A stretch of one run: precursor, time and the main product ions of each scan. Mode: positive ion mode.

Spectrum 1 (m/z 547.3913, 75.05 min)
305.110 ... 100, 435.281 ... 59, 530.379 ... 49, 323.218 ... 29, 529.442 ... 27, 487.490 ... 9, 417.219 ... 7, 511.319 ... 5, 530.980 ... 4

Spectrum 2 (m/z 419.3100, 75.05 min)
149.021 ... 100, 135.079 ... 20, 111.090 ... 12, 117.068 ... 11, 109.100 ... 8, 95.084 ... 6, 123.077 ... 5, 137.131 ... 5, 401.277 ... 4, 125.093 ... 4, 171.855 ... 4, 177.853 ... 4, 392.395 ... 4

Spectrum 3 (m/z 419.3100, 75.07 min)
275.117 ... 100, 127.128 ... 56, 401.215 ... 37, 293.207 ... 32, 402.235 ... 19, 149.028 ... 13, 359.164 ... 7, 363.091 ... 6, 361.276 ... 5, 221.095 ... 5, 71.077 ... 4

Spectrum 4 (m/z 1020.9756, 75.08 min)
663.618 ... 100, 719.679 ... 38, 95.084 ... 10, 109.100 ... 9, 97.100 ... 7, 123.115 ... 6, 111.115 ... 4

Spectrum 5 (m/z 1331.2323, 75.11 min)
1314.301 ... 100, 1312.742 ... 49, 1298.873 ... 41, 803.915 ... 28, 1313.467 ... 22, 756.037 ... 21, 1119.669 ... 21, 1315.578 ... 20, 681.980 ... 20, 926.764 ... 19, 1270.708 ... 19, 1269.409 ... 18, 1049.721 ... 18, 1277.716 ... 17, 767.082 ... 16, 785.036 ... 15, 1243.172 ... 15, 698.790 ... 15, 1279.570 ... 15, 700.113 ... 14, 631.870 ... 13, 744.869 ... 12, 1183.392 ... 12, 1176.479 ... 11, 1296.007 ... 9, 953.688 ... 8, 296.992 ... 7, 1201.737 ... 7

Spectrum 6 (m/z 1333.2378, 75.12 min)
1316.232 ... 100, 1314.808 ... 19, 665.025 ... 15, 1275.022 ... 12, 354.360 ... 12, 1234.653 ... 12, 620.636 ... 12, 955.825 ... 12, 325.355 ... 9, 501.522 ... 9, 461.438 ... 9, 573.524 ... 9, 961.733 ... 8, 553.920 ... 8, 1160.232 ... 8, 839.943 ... 8, 1034.347 ... 8, 1068.249 ... 8, 819.800 ... 8, 880.041 ... 8, 508.738 ... 8, 671.736 ... 8, 900.785 ... 8, 1273.332 ... 7, 755.791 ... 7, 1054.096 ... 7, 887.141 ... 7, 477.683 ... 7

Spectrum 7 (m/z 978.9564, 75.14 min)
961.990 ... 100, 705.758 ... 72, 960.510 ... 51, 961.264 ... 47, 943.862 ... 38, 942.636 ... 34, 593.629 ... 30, 921.237 ... 26, 919.703 ... 25, 691.765 ... 24, 564.685 ... 24, 679.767 ... 23, 918.715 ... 22, 920.520 ... 20, 877.641 ... 20, 306.239 ... 19, 866.347 ... 18, 421.345 ... 18, 784.823 ... 17, 947.885 ... 16, 917.936 ... 16, 428.166 ... 15, 969.911 ... 15, 673.666 ... 15, 906.984 ... 14, 551.748 ... 13, 629.633 ... 13, 846.734 ... 13

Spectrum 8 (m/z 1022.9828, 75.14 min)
95.084 ... 100, 665.624 ... 89, 109.100 ... 84, 664.623 ... 77, 97.100 ... 56, 123.115 ... 45, 720.684 ... 31, 111.115 ... 30, 721.683 ... 29, 137.130 ... 24, 663.616 ... 22, 96.088 ... 20, 110.103 ... 17, 124.118 ... 13, 267.264 ... 11, 98.103 ... 10, 398.363 ... 9, 330.957 ... 8, 125.130 ... 7, 268.266 ... 7, 397.360 ... 7, 112.118 ... 5, 207.966 ... 5, 568.935 ... 4, 1016.587 ... 4, 411.896 ... 4, 728.473 ... 4

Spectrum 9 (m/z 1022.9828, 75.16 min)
664.737 ... 100, 665.724 ... 75, 663.714 ... 32, 721.741 ... 21, 720.767 ... 20, 719.841 ... 5

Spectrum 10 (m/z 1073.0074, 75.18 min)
1073.018 ... 100, 1055.082 ... 58, 1056.065 ... 51, 773.782 ... 38, 426.164 ... 37, 689.982 ... 27, 1034.248 ... 25, 936.070 ... 20, 970.817 ... 15, 778.734 ... 15, 424.063 ... 15, 1052.278 ... 12, 574.302 ... 12, 802.735 ... 12, 330.238 ... 11, 390.258 ... 11, 1012.919 ... 11, 1041.359 ... 11, 847.908 ... 10, 719.825 ... 9, 425.059 ... 9, 952.867 ... 9, 659.660 ... 8, 816.985 ... 8, 911.736 ... 8, 329.274 ... 7, 470.955 ... 5, 633.823 ... 5

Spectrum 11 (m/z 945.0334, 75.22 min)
927.912 ... 100, 926.787 ... 62, 805.865 ... 14, 887.020 ... 13, 478.351 ... 12, 936.022 ... 12, 503.754 ... 11, 925.874 ... 11, 909.887 ... 10, 606.606 ... 9, 907.625 ... 9, 699.273 ... 9, 616.621 ... 8, 578.462 ... 8, 884.995 ... 8, 645.744 ... 7, 832.788 ... 7, 667.765 ... 7, 669.453 ... 7, 716.771 ... 6, 885.701 ... 6, 324.256 ... 6, 617.513 ... 6, 696.552 ... 6, 322.844 ... 6, 830.525 ... 6, 644.170 ... 6, 646.658 ... 6

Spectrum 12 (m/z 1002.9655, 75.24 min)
984.935 ... 100, 986.123 ... 63, 426.061 ... 29, 942.506 ... 23, 981.029 ... 22, 729.874 ... 22, 890.869 ... 18, 964.332 ... 17, 703.809 ... 17, 649.735 ... 15, 390.131 ... 15, 960.253 ... 13, 988.274 ... 13, 968.338 ... 13, 576.709 ... 13, 573.511 ... 13, 574.524 ... 11, 901.042 ... 11, 593.360 ... 10, 966.632 ... 9, 657.727 ... 8, 337.346 ... 8, 575.691 ... 8, 829.824 ... 8, 717.831 ... 8, 931.737 ... 8, 881.652 ... 7, 885.075 ... 7

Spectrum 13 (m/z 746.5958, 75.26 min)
184.053 ... 100, 605.669 ... 22, 729.592 ... 10, 547.455 ... 8, 728.697 ... 8

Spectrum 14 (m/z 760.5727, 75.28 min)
184.014 ... 100, 742.710 ... 11, 743.777 ... 10, 619.781 ... 8, 702.509 ... 6, 547.380 ... 5, 504.179 ... 5, 281.058 ... 4, 741.925 ... 4

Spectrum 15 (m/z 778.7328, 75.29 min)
184.070 ... 100, 185.073 ... 17, 186.075 ... 13, 645.877 ... 6, 398.416 ... 5, 478.111 ... 5, 452.377 ... 5, 362.807 ... 5, 523.693 ... 4, 702.615 ... 4

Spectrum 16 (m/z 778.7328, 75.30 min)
760.556 ... 100, 761.349 ... 39, 184.090 ... 31, 718.808 ... 29, 663.476 ... 26, 633.506 ... 20, 747.916 ... 18, 753.772 ... 16, 762.031 ... 16, 250.136 ... 15, 384.412 ... 15, 638.991 ... 15, 270.165 ... 14, 600.452 ... 14, 376.254 ... 14, 720.484 ... 12, 540.696 ... 12, 693.696 ... 10, 494.926 ... 10, 719.596 ... 10, 388.717 ... 10, 736.374 ... 10, 749.042 ... 10, 423.359 ... 9, 463.461 ... 9, 591.440 ... 9, 392.278 ... 9, 743.863 ... 9

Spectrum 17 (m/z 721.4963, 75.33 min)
184.058 ... 100, 703.565 ... 35, 704.646 ... 18, 185.023 ... 16, 702.770 ... 14, 580.640 ... 8, 663.535 ... 8, 661.350 ... 8, 692.596 ... 8, 595.491 ... 8, 482.412 ... 5, 607.527 ... 5, 437.264 ... 5, 699.822 ... 4, 677.555 ... 4, 691.633 ... 4

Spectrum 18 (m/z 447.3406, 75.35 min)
289.099 ... 100, 141.129 ... 74, 307.212 ... 22, 429.397 ... 20, 430.301 ... 11, 387.114 ... 8, 361.399 ... 7, 389.124 ... 5, 167.057 ... 5, 431.144 ... 4, 330.194 ... 4

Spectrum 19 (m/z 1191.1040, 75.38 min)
1172.683 ... 100, 889.872 ... 91, 1173.366 ... 50, 908.889 ... 40, 1079.247 ... 39, 894.859 ... 38, 1130.965 ... 37, 1129.241 ... 32, 1135.194 ... 31, 1139.404 ... 29, 755.001 ... 28, 671.511 ... 25, 918.027 ... 25, 1048.902 ... 25, 677.297 ... 24, 1102.994 ... 20, 820.096 ... 20, 1175.112 ... 19, 1071.176 ... 19, 1143.998 ... 18, 490.532 ... 15, 1131.600 ... 14, 1080.653 ... 13, 1087.043 ... 12, 720.639 ... 10, 812.592 ... 10, 635.702 ... 10, 1148.158 ... 8

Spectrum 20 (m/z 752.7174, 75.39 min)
400.991 ... 100, 389.300 ... 93, 361.268 ... 89, 392.286 ... 42, 133.084 ... 42, 398.991 ... 39, 119.084 ... 31, 294.312 ... 29, 95.084 ... 28, 121.100 ... 25, 364.256 ... 25, 399.989 ... 23, 93.069 ... 23, 135.115 ... 22, 316.899 ... 22, 277.212 ... 22, 91.053 ... 21, 107.084 ... 19, 203.176 ... 17, 133.100 ... 17, 184.071 ... 15, 109.100 ... 15, 97.100 ... 15, 147.114 ... 13, 129.052 ... 13, 233.186 ... 13, 135.079 ... 12, 196.933 ... 11

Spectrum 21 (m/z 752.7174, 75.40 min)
735.525 ... 100, 392.283 ... 96, 734.484 ... 45, 364.204 ... 28, 694.125 ... 25, 361.388 ... 25, 611.706 ... 24, 389.398 ... 24, 695.023 ... 13, 390.393 ... 11, 369.436 ... 11, 709.711 ... 10, 654.613 ... 10, 692.388 ... 7, 736.373 ... 7, 392.885 ... 6, 365.422 ... 6, 693.347 ... 5, 743.403 ... 5, 716.998 ... 4, 579.492 ... 4, 732.766 ... 4

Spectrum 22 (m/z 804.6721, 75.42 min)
183.992 ... 100, 786.438 ... 15, 185.040 ... 9, 591.610 ... 8, 787.958 ... 8, 787.356 ... 6

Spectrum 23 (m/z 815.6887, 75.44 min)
184.067 ... 100, 797.600 ... 50, 790.770 ... 19, 798.689 ... 12, 780.293 ... 9, 807.038 ... 8, 813.386 ... 8, 755.665 ... 6, 475.268 ... 6, 771.453 ... 5, 792.316 ... 5, 549.553 ... 5, 165.995 ... 5, 511.354 ... 5, 772.552 ... 4, 783.921 ... 4

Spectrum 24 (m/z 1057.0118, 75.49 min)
946.433 ... 100, 1039.127 ... 97, 1015.289 ... 88, 1021.034 ... 74, 968.883 ... 66, 530.389 ... 60, 874.148 ... 56, 1040.098 ... 54, 847.788 ... 52, 1055.017 ... 51, 457.480 ... 47, 987.458 ... 46, 1006.899 ... 40, 1009.158 ... 38, 917.746 ... 37, 998.031 ... 37, 1015.909 ... 36, 766.042 ... 36, 805.899 ... 32, 743.073 ... 31, 718.808 ... 26, 330.096 ... 25, 1037.246 ... 20, 390.269 ... 18

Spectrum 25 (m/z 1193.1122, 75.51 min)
1174.939 ... 100, 919.193 ... 47, 1132.813 ... 44, 1108.228 ... 37, 891.956 ... 35, 1081.072 ... 35, 1191.100 ... 33, 1137.323 ... 30, 1159.371 ... 30, 919.829 ... 28, 1138.417 ... 28, 1131.253 ... 25, 890.905 ... 23, 1173.527 ... 21, 941.828 ... 20, 491.246 ... 19, 696.760 ... 17, 1105.243 ... 16, 1079.783 ... 16, 1176.176 ... 16, 722.675 ... 15, 1156.060 ... 15, 768.518 ... 15, 1135.007 ... 14, 254.214 ... 13, 1156.995 ... 13, 346.240 ... 13, 1141.159 ... 13

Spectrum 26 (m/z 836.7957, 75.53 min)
777.675 ... 100, 819.824 ... 77, 800.614 ... 56, 819.111 ... 48, 778.675 ... 41, 565.541 ... 33, 474.439 ... 33, 776.490 ... 32, 733.891 ... 31, 577.597 ... 27, 724.767 ... 27, 594.704 ... 26, 823.141 ... 26, 574.499 ... 24, 793.949 ... 23, 774.921 ... 23, 592.613 ... 22, 602.448 ... 21, 551.566 ... 20, 184.064 ... 19, 509.383 ... 17, 414.253 ... 16, 807.483 ... 15, 798.471 ... 15, 280.217 ... 14, 632.708 ... 14, 485.107 ... 13, 765.009 ... 13

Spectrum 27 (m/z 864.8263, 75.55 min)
846.790 ... 100, 805.896 ... 65, 577.579 ... 54, 847.720 ... 53, 833.170 ... 46, 591.634 ... 45, 804.817 ... 29, 855.428 ... 27, 743.603 ... 24, 609.731 ... 23, 752.840 ... 20, 788.621 ... 20, 392.407 ... 18, 843.508 ... 18, 724.818 ... 16, 565.510 ... 16, 679.663 ... 15, 718.239 ... 14, 682.317 ... 14, 830.049 ... 14, 806.649 ... 13, 770.317 ... 12, 795.157 ... 11, 812.439 ... 11, 746.551 ... 11, 837.308 ... 11, 184.171 ... 11, 775.909 ... 10

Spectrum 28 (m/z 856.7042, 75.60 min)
184.021 ... 100

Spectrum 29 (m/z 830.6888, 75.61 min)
184.008 ... 100

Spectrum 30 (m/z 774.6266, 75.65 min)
184.029 ... 100, 756.731 ... 9, 185.164 ... 5, 746.865 ... 5, 731.706 ... 5

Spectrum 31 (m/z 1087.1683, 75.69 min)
1051.354 ... 100, 987.342 ... 99, 999.367 ... 93, 777.509 ... 64, 643.285 ... 58, 1069.408 ... 49, 686.714 ... 39, 1070.542 ... 39, 1036.162 ... 39, 666.796 ... 32, 821.850 ... 31, 1034.243 ... 28, 881.699 ... 26, 1045.244 ... 26, 498.204 ... 24, 1047.026 ... 23, 947.121 ... 21, 1038.001 ... 18, 693.688 ... 18, 975.094 ... 16, 1045.950 ... 15, 440.410 ... 15, 1033.159 ... 12, 1055.242 ... 11, 738.710 ... 11, 1050.235 ... 8

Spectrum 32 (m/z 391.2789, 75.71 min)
279.134 ... 100, 148.983 ... 82, 113.108 ... 28, 166.999 ... 19, 261.214 ... 17, 373.345 ... 6

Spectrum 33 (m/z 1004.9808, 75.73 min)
987.523 ... 100, 986.777 ... 98, 995.550 ... 89, 961.845 ... 74, 705.672 ... 71, 960.870 ... 48, 832.548 ... 40, 883.500 ... 37, 576.403 ... 35, 731.744 ... 34, 616.627 ... 33, 996.548 ... 33, 649.821 ... 32, 492.325 ... 31, 969.762 ... 30, 823.618 ... 29, 704.708 ... 28, 947.401 ... 27, 945.687 ... 26, 988.221 ... 25, 704.013 ... 25, 699.745 ... 24, 504.473 ... 24, 933.873 ... 24, 577.795 ... 23, 980.109 ... 23, 778.867 ... 23, 551.663 ... 22

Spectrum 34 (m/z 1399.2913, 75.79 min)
1383.399 ... 100, 1382.413 ... 25, 1371.259 ... 18, 860.775 ... 17, 670.704 ... 16, 1094.137 ... 15, 1227.241 ... 12, 888.966 ... 12, 282.285 ... 12, 1381.342 ... 12, 641.230 ... 11, 959.375 ... 11, 961.204 ... 11, 1193.133 ... 10, 1344.569 ... 10, 577.554 ... 10, 1301.392 ... 10, 1378.422 ... 10, 942.065 ... 10, 450.425 ... 10, 1364.587 ... 9, 1097.265 ... 9, 984.951 ... 9, 558.451 ... 9, 353.363 ... 8, 757.844 ... 8, 1015.172 ... 8, 1333.584 ... 8

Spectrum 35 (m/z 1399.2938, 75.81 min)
1382.374 ... 100, 509.686 ... 25, 1380.520 ... 25, 545.677 ... 22, 1381.385 ... 20, 585.686 ... 16, 996.066 ... 16, 1326.857 ... 15, 569.512 ... 14, 513.375 ... 14, 1258.396 ... 13, 1359.799 ... 13, 1056.847 ... 13, 1341.371 ... 13, 756.085 ... 13, 599.521 ... 12, 953.866 ... 12, 1090.347 ... 12, 1154.107 ... 11, 1248.140 ... 11, 1363.442 ... 11, 1027.888 ... 11, 1357.412 ... 10, 881.722 ... 10, 821.919 ... 9, 1348.735 ... 9, 1366.725 ... 9, 1383.018 ... 9

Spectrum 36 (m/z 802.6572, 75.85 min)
184.017 ... 100, 784.170 ... 6, 785.036 ... 5, 744.479 ... 5

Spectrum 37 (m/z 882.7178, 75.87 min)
184.043 ... 100, 823.741 ... 14, 599.390 ... 12, 864.440 ... 9, 770.882 ... 9, 797.868 ... 8, 865.995 ... 8, 865.177 ... 6, 822.879 ... 6, 616.586 ... 6, 614.646 ... 6, 855.315 ... 5, 600.578 ... 4, 810.738 ... 4

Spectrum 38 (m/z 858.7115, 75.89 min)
184.031 ... 100, 841.688 ... 16, 840.755 ... 16, 185.085 ... 16, 186.125 ... 6, 799.640 ... 5

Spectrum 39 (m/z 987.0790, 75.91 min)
970.031 ... 100, 687.747 ... 50, 603.584 ... 22, 968.950 ... 20, 689.683 ... 11, 631.485 ... 10, 926.739 ... 10, 390.194 ... 9, 970.913 ... 8, 577.583 ... 8, 388.113 ... 7, 426.090 ... 6, 951.760 ... 6, 927.690 ... 5, 575.656 ... 5, 685.573 ... 5, 951.083 ... 5, 806.912 ... 5, 967.971 ... 5, 783.888 ... 5, 909.227 ... 4

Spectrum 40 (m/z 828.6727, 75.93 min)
183.996 ... 100, 811.557 ... 16, 716.630 ... 10, 810.683 ... 8, 687.624 ... 6, 793.698 ... 4

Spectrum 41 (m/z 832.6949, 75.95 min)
184.083 ... 100, 185.047 ... 23, 814.618 ... 13, 186.104 ... 12, 815.546 ... 12, 772.616 ... 10, 796.783 ... 9, 355.014 ... 6, 648.784 ... 5, 773.632 ... 4, 804.903 ... 4

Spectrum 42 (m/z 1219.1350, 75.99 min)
917.956 ... 100, 1201.609 ... 31, 1200.703 ... 14, 1145.380 ... 11, 1180.963 ... 10, 1043.283 ... 8, 969.708 ... 8, 1164.394 ... 8, 1155.555 ... 8, 1186.894 ... 6, 1191.672 ... 6, 1173.130 ... 6, 1175.510 ... 6, 1119.296 ... 6, 1202.378 ... 6, 1107.384 ... 5, 388.104 ... 5, 1176.465 ... 5, 553.773 ... 4

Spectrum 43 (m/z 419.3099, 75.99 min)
149.021 ... 100, 135.078 ... 28, 109.100 ... 10, 117.068 ... 6, 123.079 ... 5, 266.977 ... 5, 401.301 ... 5, 202.983 ... 5, 212.045 ... 4, 98.072 ... 4, 304.161 ... 4

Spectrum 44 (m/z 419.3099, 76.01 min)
275.100 ... 100, 127.065 ... 57, 293.154 ... 43, 401.290 ... 26, 402.198 ... 14, 149.058 ... 12, 359.134 ... 10, 361.122 ... 8, 377.414 ... 5, 383.402 ... 5, 167.067 ... 5, 71.096 ... 4

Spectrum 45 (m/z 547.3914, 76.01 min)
305.134 ... 100, 263.015 ... 12, 193.010 ... 12, 133.084 ... 11

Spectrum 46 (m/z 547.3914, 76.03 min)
305.133 ... 100, 435.298 ... 64, 530.439 ... 45, 529.423 ... 23, 323.120 ... 20, 489.297 ... 9, 417.155 ... 8, 487.426 ... 6, 488.226 ... 4, 538.792 ... 4

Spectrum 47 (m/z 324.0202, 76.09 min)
263.972 ... 100, 264.917 ... 51, 306.246 ... 42, 305.311 ... 20, 307.220 ... 16, 288.126 ... 9, 280.150 ... 8, 282.159 ... 7, 263.170 ... 6, 289.238 ... 5

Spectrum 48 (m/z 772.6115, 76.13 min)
184.077 ... 100, 754.663 ... 20, 764.125 ... 7, 742.067 ... 5

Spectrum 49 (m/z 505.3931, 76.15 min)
487.365 ... 100, 488.311 ... 88, 496.579 ... 62, 445.332 ... 34, 447.334 ... 17, 469.163 ... 16, 470.294 ... 12, 450.178 ... 11, 476.470 ... 10, 429.345 ... 9, 478.267 ... 8, 455.383 ... 8, 417.423 ... 8, 215.226 ... 6, 379.163 ... 6, 426.205 ... 6, 461.425 ... 6, 459.543 ... 6, 375.166 ... 6, 433.318 ... 5, 490.110 ... 5, 324.272 ... 4, 178.113 ... 4, 463.105 ... 4

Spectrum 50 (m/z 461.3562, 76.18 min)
222.973 ... 100, 149.021 ... 82, 223.974 ... 52, 224.976 ... 30, 459.181 ... 16, 109.100 ... 15, 95.084 ... 15, 97.099 ... 13, 123.115 ... 13, 137.998 ... 12, 135.116 ... 10, 457.169 ... 9, 387.167 ... 9, 266.317 ... 9, 326.722 ... 7, 351.116 ... 7, 227.172 ... 7

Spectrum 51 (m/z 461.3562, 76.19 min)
443.372 ... 100, 289.111 ... 50, 401.154 ... 45, 403.167 ... 44, 444.305 ... 40, 303.329 ... 33, 307.190 ... 21, 141.131 ... 17, 155.135 ... 15, 405.172 ... 13, 419.490 ... 11, 384.296 ... 10, 426.514 ... 10, 452.340 ... 10, 417.186 ... 8, 302.724 ... 8, 85.114 ... 7, 359.318 ... 7, 345.177 ... 5, 459.339 ... 5, 389.076 ... 5, 306.314 ... 5, 411.237 ... 5, 177.049 ... 5, 457.157 ... 5, 123.055 ... 5, 162.997 ... 5, 191.085 ... 4

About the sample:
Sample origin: Homo sapiens
Mass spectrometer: LTQ Orbitrap Velos
Preparation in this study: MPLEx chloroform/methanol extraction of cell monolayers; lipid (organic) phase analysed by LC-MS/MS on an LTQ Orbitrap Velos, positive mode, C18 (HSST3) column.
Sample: time: 48 h; method: lipidomics LC-MS/MS, positive mode, C18 column, LTQ Orbitrap Velos; material: cultured lung cells, lipid extract; treatment: pandemic H1N1 influenza virus (Cal04); strain: Calu-3; extract: MPLEx chloroform/methanol, organic phase (lipids)
Title: Human Calu-3 cell lipidome response to H1N1
MassIVE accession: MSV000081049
